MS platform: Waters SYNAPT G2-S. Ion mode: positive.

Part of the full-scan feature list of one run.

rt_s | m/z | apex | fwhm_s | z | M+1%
252 | 435.2139 | 1.1e3 | 47 | - | -
252 | 462.0850 | 1.1e3 | 47 | - | -
252 | 132.1022 | 1.1e3 | 38 | - | -
252 | 339.1639 | 7.3e2 | 33 | - | -
257 | 229.1543 | 1.3e4 | 38 | 1 | 17
257 | 839.0724 | 1.0e4 | 46 | 1 | 71
257 | 217.1044 | 8.9e3 | 22 | - | -
257 | 824.1087 | 8.8e3 | 55 | 1 | 37
257 | 401.2489 | 5.6e3 | 17 | - | -
257 | 245.0588 | 4.8e3 | 21 | - | -
257 | 251.1367 | 4.6e3 | 34 | - | -
257 | 846.0901 | 3.2e3 | 54 | 1 | 45
257 | 524.2413 | 2.7e3 | 12 | - | -
257 | 842.0815 | 2.1e3 | 42 | - | -
257 | 464.2218 | 9.9e2 | 33 | - | -
261 | 830.1234 | 1.0e4 | 59 | 1 | 38
261 | 166.0865 | 3.0e3 | 26 | - | -
261 | 245.0908 | 2.9e3 | 16 | - | -
261 | 286.1749 | 1.1e3 | 38 | - | -
266 | 159.0919 | 1.4e4 | 16 | - | -
266 | 143.0731 | 1.3e4 | 16 | - | -
266 | 132.0812 | 1.1e4 | 16 | - | -
266 | 142.0653 | 9.8e3 | 21 | - | -
266 | 243.0438 | 8.0e3 | 21 | - | -
266 | 130.0654 | 6.2e3 | 21 | - | -
266 | 115.0546 | 5.5e3 | 12 | - | -
266 | 117.0576 | 5.2e3 | 16 | - | -
266 | 160.0761 | 5.1e3 | 16 | - | -
266 | 311.0304 | 4.0e3 | 16 | - | -
266 | 205.0970 | 3.6e3 | 21 | - | -
266 | 214.0185 | 3.5e3 | 12 | - | -
266 | 117.0705 | 2.7e3 | 12 | - | -
266 | 210.0527 | 2.1e3 | 17 | - | -
266 | 145.0626 | 1.3e3 | 33 | - | -
266 | 382.2152 | 1.2e3 | 30 | - | -
266 | 841.0968 | 1.2e3 | 25 | - | -
266 | 635.3252 | 9.1e2 | 47 | - | -
269 | 510.2318 | 3.4e3 | 17 | - | -
269 | 513.3112 | 2.0e3 | 17 | - | -
269 | 330.2015 | 1.9e3 | 30 | - | -
269 | 841.0795 | 1.9e3 | 63 | - | -
269 | 285.0980 | 1.4e3 | 42 | - | -
269 | 376.1949 | 1.4e3 | 54 | - | -
269 | 614.1649 | 1.1e3 | 54 | - | -
269 | 446.9975 | 9.2e2 | 30 | - | -
273 | 457.1104 | 4.8e3 | 38 | 1 | 28
273 | 461.0814 | 4.7e3 | 59 | - | -
273 | 339.0541 | 3.8e3 | 25 | - | -
273 | 479.0918 | 3.2e3 | 33 | - | -
273 | 412.5572 | 2.8e3 | 55 | - | -
273 | 530.2748 | 2.6e3 | 42 | - | -
273 | 301.0745 | 1.9e3 | 234 | - | -
273 | 601.3031 | 1.7e3 | 30 | - | -
273 | 455.1217 | 1.4e3 | 26 | - | -
273 | 431.5315 | 1.3e3 | 50 | - | -
273 | 535.2897 | 1.2e3 | 21 | - | -
273 | 282.0905 | 1.2e3 | 16 | - | -
278 | 529.9465 | 8.1e3 | 21 | 3 | 109
278 | 195.1130 | 5.1e3 | 16 | - | -
278 | 639.1999 | 5.0e3 | 21 | - | -
278 | 179.0486 | 4.0e3 | 35 | - | -
278 | 271.1160 | 3.7e3 | 12 | - | -
278 | 451.2293 | 3.3e3 | 26 | - | -
278 | 189.0328 | 2.7e3 | 68 | - | -
278 | 827.3831 | 2.5e3 | 17 | - | -
278 | 493.0190 | 2.2e3 | 59 | - | -
278 | 235.0596 | 2.0e3 | 33 | - | -
278 | 816.3992 | 1.7e3 | 16 | - | -
278 | 315.1081 | 1.6e3 | 42 | - | -
278 | 516.2535 | 1.5e3 | 30 | - | -
278 | 529.2505 | 1.3e3 | 38 | - | -
278 | 588.2919 | 9.8e2 | 42 | - | -
282 | 410.5674 | 1.4e4 | 17 | 3 | 55
282 | 528.8219 | 1.4e4 | 17 | 2 | 57
282 | 592.8076 | 1.4e4 | 14 | 2 | 82
282 | 626.3385 | 5.6e3 | 17 | - | -
282 | 812.3856 | 5.4e3 | 22 | - | -
282 | 523.5689 | 4.2e3 | 25 | 2 | 97
282 | 347.2140 | 3.4e3 | 21 | - | -
282 | 534.5603 | 3.0e3 | 17 | - | -
282 | 527.0787 | 2.9e3 | 25 | - | -
282 | 646.1605 | 2.5e3 | 30 | - | -
282 | 174.0586 | 2.0e3 | 25 | - | -
282 | 637.3211 | 1.8e3 | 51 | - | -
282 | 378.1102 | 1.2e3 | 38 | - | -
287 | 516.0871 | 7.7e3 | 21 | 2 | 51
287 | 619.1041 | 3.1e3 | 21 | - | -
287 | 519.5968 | 2.8e3 | 21 | - | -
287 | 632.8084 | 2.8e3 | 17 | 2 | 73
287 | 530.0877 | 2.6e3 | 17 | - | -
287 | 637.3365 | 2.0e3 | 21 | - | -
287 | 545.5511 | 2.0e3 | 30 | 2 | 83
287 | 633.3001 | 1.4e3 | 22 | - | -
287 | 450.0160 | 1.2e3 | 21 | - | -
287 | 617.2882 | 1.1e3 | 35 | - | -
287 | 600.3025 | 1.1e3 | 21 | - | -
287 | 151.9226 | 1.0e3 | 118 | - | -
287 | 171.1491 | 9.3e2 | 113 | - | -
287 | 486.2348 | 9.1e2 | 42 | - | -
290 | 687.7709 | 1.4e4 | 14 | 2 | 70
290 | 686.7636 | 6.3e3 | 14 | 2 | 108
290 | 640.2535 | 4.4e3 | 21 | - | -
290 | 350.1007 | 4.1e3 | 59 | - | -
290 | 683.7594 | 3.9e3 | 17 | - | -
290 | 646.7592 | 3.4e3 | 30 | 2 | 80
290 | 557.0621 | 1.4e3 | 16 | - | -
296 | 519.1127 | 1.4e4 | 73 | 1 | 29
296 | 426.1552 | 4.9e3 | 16 | - | -
296 | 275.0685 | 3.2e3 | 77 | - | -
296 | 404.1726 | 3.0e3 | 16 | - | -
296 | 601.3305 | 2.6e3 | 42 | 1 | 37
296 | 491.2504 | 1.8e3 | 47 | - | -
296 | 602.3015 | 1.3e3 | 42 | - | -
296 | 148.0398 | 1.0e3 | 21 | - | -
299 | 116.0709 | 1.3e4 | 21 | - | -
299 | 475.1239 | 1.2e4 | 73 | 1 | 26
299 | 251.1364 | 5.9e3 | 26 | - | -
299 | 273.1183 | 3.9e3 | 26 | - | -
299 | 422.0997 | 2.4e3 | 64 | - | -
299 | 535.0791 | 2.0e3 | 63 | - | -
299 | 379.2068 | 1.5e3 | 21 | - | -
299 | 586.2656 | 1.4e3 | 35 | - | -
299 | 211.1437 | 1.3e3 | 68 | - | -
299 | 668.3302 | 1.2e3 | 25 | - | -
299 | 666.3251 | 1.0e3 | 26 | - | -
303 | 246.1697 | 9.2e3 | 17 | - | -
303 | 423.2576 | 7.3e3 | 16 | - | -
303 | 464.7741 | 5.3e3 | 21 | - | -
303 | 453.1414 | 3.8e3 | 68 | - | -
303 | 276.1797 | 3.6e3 | 16 | - | -
303 | 114.0919 | 2.3e3 | 33 | - | -
303 | 541.0945 | 2.1e3 | 64 | - | -
303 | 531.2726 | 1.8e3 | 92 | - | -
303 | 536.2717 | 1.7e3 | 33 | - | -
303 | 326.2062 | 1.5e3 | 51 | - | -
303 | 563.0769 | 1.3e3 | 43 | - | -
303 | 431.2291 | 1.2e3 | 35 | - | -
303 | 445.2209 | 1.2e3 | 26 | - | -
303 | 499.2462 | 1.1e3 | 33 | - | -
308 | 261.1439 | 1.4e4 | 12 | - | -
308 | 132.1021 | 5.7e3 | 12 | - | -
308 | 328.6947 | 5.4e3 | 16 | - | -
308 | 407.2278 | 3.6e3 | 21 | - | -
308 | 490.2611 | 3.3e3 | 47 | - | -
308 | 516.2631 | 3.2e3 | 22 | - | -
308 | 646.3228 | 2.2e3 | 38 | - | -
308 | 654.3148 | 1.7e3 | 25 | - | -
308 | 537.2593 | 1.7e3 | 21 | - | -
308 | 429.2259 | 1.5e3 | 33 | - | -
308 | 225.1094 | 1.3e3 | 59 | - | -
308 | 658.3329 | 1.2e3 | 25 | - | -
312 | 648.2924 | 9.9e3 | 26 | 1 | 39
312 | 626.3099 | 3.3e3 | 38 | - | -
312 | 218.0763 | 2.2e3 | 33 | - | -
312 | 509.7522 | 2.0e3 | 21 | - | -
312 | 357.2121 | 2.0e3 | 101 | - | -
312 | 664.2688 | 1.5e3 | 30 | - | -
312 | 612.2693 | 1.3e3 | 38 | - | -
312 | 288.9211 | 1.2e3 | 51 | - | -
317 | 279.6856 | 9.3e3 | 17 | - | -
317 | 508.7584 | 6.5e3 | 17 | - | -
317 | 444.7291 | 4.8e3 | 17 | - | -
317 | 537.2679 | 2.6e3 | 64 | - | -
317 | 571.3131 | 2.6e3 | 42 | - | -
317 | 445.2368 | 2.4e3 | 35 | - | -
317 | 463.2358 | 1.8e3 | 21 | - | -
317 | 250.0933 | 1.5e3 | 22 | - | -
317 | 476.2369 | 1.4e3 | 47 | - | -
317 | 427.1920 | 1.4e3 | 47 | - | -
317 | 520.7571 | 1.4e3 | 17 | - | -
317 | 454.1446 | 1.1e3 | 47 | - | -
320 | 451.7358 | 3.4e3 | 17 | - | -
320 | 526.2692 | 2.4e3 | 52 | - | -
320 | 664.7865 | 2.3e3 | 55 | - | -
320 | 459.2420 | 2.0e3 | 26 | - | -
320 | 520.2479 | 1.9e3 | 21 | - | -
320 | 496.2438 | 1.8e3 | 46 | - | -
320 | 272.1705 | 1.7e3 | 72 | - | -
320 | 589.2956 | 1.6e3 | 56 | - | -
320 | 158.0962 | 1.4e3 | 38 | - | -
320 | 609.2917 | 1.3e3 | 51 | - | -
320 | 474.7479 | 1.2e3 | 33 | - | -
325 | 314.1832 | 1.1e4 | 21 | 1 | 22
325 | 658.8340 | 8.4e3 | 17 | 2 | 92
325 | 292.2015 | 7.7e3 | 16 | - | -
325 | 144.0815 | 4.9e3 | 21 | - | -
325 | 553.2550 | 4.4e3 | 21 | - | -
325 | 427.7317 | 3.8e3 | 12 | 2 | 60
325 | 563.2184 | 3.5e3 | 21 | - | -
325 | 812.3487 | 3.4e3 | 16 | - | -
325 | 381.2105 | 3.3e3 | 16 | - | -
325 | 197.1286 | 3.2e3 | 30 | - | -
325 | 275.1744 | 3.1e3 | 21 | - | -
325 | 383.2274 | 2.6e3 | 30 | - | -
325 | 506.2446 | 2.2e3 | 38 | - | -
325 | 523.2476 | 1.7e3 | 98 | - | -
325 | 213.1232 | 1.7e3 | 68 | - | -
329 | 645.3033 | 3.5e3 | 47 | - | -
329 | 658.3398 | 3.1e3 | 16 | - | -
329 | 609.2828 | 2.8e3 | 35 | - | -
329 | 590.2879 | 2.4e3 | 42 | - | -
329 | 559.2815 | 2.1e3 | 25 | - | -
329 | 662.3332 | 1.9e3 | 35 | - | -
329 | 413.2640 | 1.8e3 | 157 | - | -
329 | 525.2616 | 1.7e3 | 33 | - | -
329 | 680.3337 | 1.3e3 | 33 | - | -
329 | 604.2891 | 1.3e3 | 47 | - | -
329 | 204.1015 | 1.3e3 | 16 | - | -
329 | 786.7254 | 1.2e3 | 16 | - | -
329 | 702.3204 | 1.0e3 | 26 | - | -
333 | 654.3372 | 9.9e3 | 16 | - | -
333 | 246.1236 | 9.2e3 | 16 | - | -
333 | 295.0929 | 8.4e3 | 16 | - | -
333 | 601.3321 | 4.2e3 | 26 | - | -
333 | 590.3001 | 4.0e3 | 26 | - | -
333 | 540.2740 | 3.8e3 | 21 | 2 | 71
333 | 645.2940 | 3.0e3 | 54 | - | -
333 | 503.2582 | 2.9e3 | 26 | - | -
333 | 575.2974 | 2.5e3 | 60 | - | -
333 | 646.3021 | 2.3e3 | 47 | - | -
333 | 623.3108 | 1.7e3 | 30 | - | -
333 | 562.2682 | 1.4e3 | 55 | - | -
333 | 555.2691 | 1.2e3 | 17 | - | -
338 | 541.2627 | 8.7e3 | 14 | - | -
338 | 582.2956 | 6.0e3 | 21 | - | -
338 | 565.2815 | 2.8e3 | 35 | - | -
338 | 600.2915 | 2.5e3 | 30 | - | -
338 | 551.2737 | 1.4e3 | 25 | - | -
338 | 563.2758 | 1.1e3 | 42 | - | -
341 | 492.1447 | 1.3e4 | 22 | - | -
341 | 511.5156 | 8.8e3 | 14 | - | -
341 | 530.2735 | 5.1e3 | 30 | - | -
341 | 407.2270 | 3.6e3 | 12 | - | -
341 | 567.2727 | 3.3e3 | 30 | - | -
341 | 468.2803 | 2.9e3 | 38 | - | -
341 | 553.2617 | 2.6e3 | 26 | - | -
341 | 603.6475 | 2.4e3 | 33 | - | -
341 | 166.9588 | 2.3e3 | 30 | - | -
341 | 472.2836 | 2.1e3 | 26 | - | -
341 | 533.2842 | 2.1e3 | 30 | - | -
341 | 648.3136 | 1.7e3 | 42 | - | -
341 | 667.3224 | 1.7e3 | 42 | - | -
341 | 557.2871 | 1.5e3 | 51 | - | -
341 | 152.9797 | 1.1e3 | 22 | - | -
341 | 489.2291 | 1.1e3 | 47 | - | -
341 | 598.2960 | 1.1e3 | 38 | - | -
346 | 102.0134 | 6.4e3 | 33 | - | -
346 | 138.9640 | 5.3e3 | 33 | - | -
346 | 561.2818 | 5.0e3 | 17 | - | -
346 | 118.0866 | 4.5e3 | 378 | - | -
346 | 179.9907 | 4.0e3 | 38 | - | -
346 | 515.1214 | 2.0e3 | 30 | - | -
350 | 830.1237 | 1.1e4 | 21 | 1 | 34
350 | 494.0158 | 1.1e4 | 21 | - | -
350 | 493.7655 | 9.1e3 | 12 | 2 | 82
350 | 658.3507 | 7.0e3 | 16 | - | -
350 | 461.0810 | 5.7e3 | 47 | - | -
350 | 520.2798 | 5.4e3 | 17 | - | -
350 | 584.2912 | 4.9e3 | 25 | - | -
350 | 420.0395 | 4.4e3 | 21 | 2 | 55
350 | 846.0911 | 3.7e3 | 21 | - | -
350 | 632.3201 | 2.8e3 | 35 | - | -
350 | 574.2876 | 1.9e3 | 21 | - | -
350 | 628.2993 | 1.8e3 | 81 | - | -
350 | 439.0157 | 1.6e3 | 16 | - | -
350 | 550.7747 | 1.6e3 | 21 | - | -
350 | 679.3288 | 1.4e3 | 35 | - | -
350 | 522.2475 | 1.2e3 | 25 | - | -
355 | 839.0719 | 1.0e4 | 21 | 1 | 80
355 | 824.1078 | 9.7e3 | 16 | 1 | 34
355 | 307.0794 | 8.0e3 | 63 | - | -
355 | 477.0459 | 4.0e3 | 21 | - | -
355 | 412.5574 | 3.9e3 | 21 | - | -
355 | 493.0177 | 3.4e3 | 21 | - | -
355 | 470.2692 | 3.1e3 | 37 | - | -
355 | 594.2482 | 2.5e3 | 25 | - | -
355 | 842.0795 | 2.4e3 | 16 | - | -
355 | 330.1998 | 1.9e3 | 35 | - | -
355 | 439.5173 | 1.9e3 | 16 | - | -
355 | 380.1942 | 1.8e3 | 17 | - | -
355 | 609.3028 | 1.3e3 | 21 | - | -
355 | 528.2590 | 1.1e3 | 26 | - | -
355 | 491.2583 | 9.9e2 | 42 | - | -
359 | 539.3259 | 2.7e3 | 30 | - | -
359 | 603.2510 | 1.9e3 | 43 | - | -
359 | 511.2556 | 1.7e3 | 21 | - | -
359 | 589.2872 | 1.6e3 | 25 | - | -
359 | 591.3008 | 1.5e3 | 33 | - | -
359 | 141.9589 | 1.4e3 | 162 | - | -
359 | 626.3230 | 1.3e3 | 16 | - | -
359 | 213.1092 | 1.3e3 | 16 | - | -
359 | 136.9315 | 1.0e3 | 44 | - | -
359 | 687.3107 | 1.0e3 | 21 | - | -
362 | 112.1124 | 8.7e3 | 26 | - | -
362 | 129.1390 | 8.1e3 | 26 | - | -
362 | 471.2225 | 5.2e3 | 21 | - | -
362 | 585.7916 | 4.3e3 | 25 | - | -
362 | 146.1654 | 3.7e3 | 26 | - | -
362 | 678.2874 | 2.7e3 | 56 | - | -
362 | 600.2774 | 1.3e3 | 25 | - | -
362 | 552.2787 | 1.2e3 | 56 | - | -
367 | 377.2745 | 1.2e4 | 26 | 1 | 18
367 | 453.0777 | 6.1e3 | 17 | - | -
367 | 685.3394 | 5.8e3 | 26 | - | -
367 | 399.2564 | 5.0e3 | 21 | - | -
367 | 694.3410 | 2.5e3 | 72 | - | -
367 | 593.2979 | 1.0e3 | 30 | - | -
371 | 433.2466 | 7.0e3 | 12 | - | -
371 | 617.3090 | 2.1e3 | 81 | - | -
371 | 514.2573 | 2.1e3 | 30 | - | -
371 | 257.2335 | 1.8e3 | 17 | - | -
371 | 506.2601 | 1.5e3 | 35 | - | -
371 | 495.2571 | 1.2e3 | 46 | - | -
371 | 610.2726 | 1.2e3 | 33 | - | -
371 | 215.1391 | 9.6e2 | 35 | - | -
376 | 279.0926 | 9.7e3 | 518 | - | -
376 | 263.1383 | 8.8e3 | 60 | - | -
376 | 476.2760 | 6.9e3 | 12 | - | -
376 | 498.2570 | 5.0e3 | 12 | - | -
376 | 573.3071 | 4.2e3 | 17 | - | -
376 | 591.2710 | 4.1e3 | 21 | 2 | 64
376 | 601.3124 | 2.1e3 | 55 | - | -
376 | 195.9120 | 1.9e3 | 250 | - | -
376 | 720.3557 | 1.5e3 | 33 | - | -
376 | 490.2514 | 1.5e3 | 22 | - | -
376 | 683.3198 | 1.5e3 | 35 | - | -
376 | 568.2719 | 1.2e3 | 17 | - | -
376 | 357.2119 | 1.1e3 | 30 | - | -
380 | 530.2769 | 9.9e3 | 17 | - | -
380 | 530.7712 | 5.6e3 | 21 | - | -
380 | 525.2653 | 4.3e3 | 21 | - | -
380 | 520.2643 | 2.4e3 | 30 | - | -
380 | 710.3315 | 1.5e3 | 30 | - | -
380 | 640.3139 | 1.3e3 | 30 | - | -
380 | 598.3093 | 1.2e3 | 37 | - | -
385 | 133.0862 | 8.4e3 | 12 | - | -
385 | 190.9332 | 5.6e3 | 365 | - | -
385 | 177.1122 | 4.6e3 | 12 | - | -
385 | 365.1564 | 4.6e3 | 12 | - | -
385 | 760.0642 | 4.3e3 | 26 | - | -
385 | 587.2942 | 2.7e3 | 21 | - | -
385 | 191.9401 | 2.2e3 | 246 | - | -
385 | 545.2638 | 1.9e3 | 51 | - | -
385 | 531.2633 | 1.8e3 | 52 | - | -
385 | 537.2728 | 1.8e3 | 25 | - | -
385 | 701.3344 | 1.6e3 | 17 | - | -
385 | 208.9435 | 1.3e3 | 161 | - | -
388 | 789.3798 | 1.2e4 | 25 | - | -
388 | 412.2471 | 1.1e4 | 12 | - | -
388 | 511.2968 | 5.2e3 | 25 | - | -
388 | 303.1079 | 4.3e3 | 56 | - | -
388 | 226.1046 | 2.4e3 | 30 | - | -
388 | 774.3785 | 2.3e3 | 26 | - | -
388 | 632.3025 | 2.1e3 | 39 | - | -
388 | 248.0864 | 2.0e3 | 30 | - | -
388 | 682.3373 | 2.0e3 | 63 | - | -
388 | 708.3484 | 2.0e3 | 39 | - | -
388 | 673.3168 | 1.9e3 | 30 | - | -
388 | 658.3098 | 1.6e3 | 46 | - | -
388 | 709.3349 | 1.6e3 | 33 | - | -
388 | 646.2653 | 1.3e3 | 30 | - | -
392 | 215.1252 | 6.6e3 | 30 | - | -
392 | 581.2853 | 5.5e3 | 25 | - | -
392 | 540.2775 | 4.9e3 | 21 | 2 | 43
392 | 758.7589 | 2.5e3 | 30 | - | -
392 | 687.3234 | 2.4e3 | 51 | - | -
392 | 214.9173 | 1.6e3 | 208 | - | -
392 | 676.3239 | 1.6e3 | 46 | - | -
392 | 672.3392 | 1.5e3 | 72 | - | -
392 | 534.2602 | 1.4e3 | 30 | - | -
392 | 679.3456 | 1.4e3 | 51 | - | -
392 | 503.7538 | 1.2e3 | 44 | - | -
397 | 428.1886 | 2.6e3 | 25 | - | -
397 | 633.3120 | 2.6e3 | 21 | - | -
397 | 655.3151 | 2.2e3 | 30 | - | -
397 | 701.8238 | 1.9e3 | 21 | - | -
397 | 643.2851 | 1.5e3 | 55 | - | -
401 | 433.2455 | 8.5e3 | 26 | - | -
401 | 505.7732 | 7.5e3 | 30 | 2 | 62
401 | 788.8817 | 3.6e3 | 42 | - | -
401 | 516.7626 | 3.5e3 | 17 | - | -
401 | 528.2661 | 2.6e3 | 51 | - | -
401 | 526.2639 | 2.0e3 | 30 | - | -
401 | 637.3161 | 2.0e3 | 37 | - | -
401 | 599.2722 | 1.7e3 | 35 | - | -
401 | 641.2966 | 1.7e3 | 26 | - | -
401 | 661.3144 | 1.7e3 | 42 | - | -
401 | 653.7804 | 1.6e3 | 25 | - | -
401 | 682.3147 | 1.6e3 | 30 | - | -
401 | 630.2867 | 1.6e3 | 35 | - | -
401 | 673.3038 | 1.5e3 | 34 | - | -
401 | 489.2385 | 1.4e3 | 56 | - | -
401 | 746.3629 | 1.4e3 | 30 | - | -
401 | 672.3169 | 1.4e3 | 47 | - | -
401 | 268.9100 | 1.2e3 | 114 | - | -
406 | 243.1822 | 6.9e3 | 25 | - | -
406 | 646.2877 | 3.1e3 | 39 | - | -
406 | 597.2909 | 2.2e3 | 47 | - | -
406 | 551.2828 | 1.9e3 | 42 | - | -
406 | 623.2974 | 1.9e3 | 42 | - | -
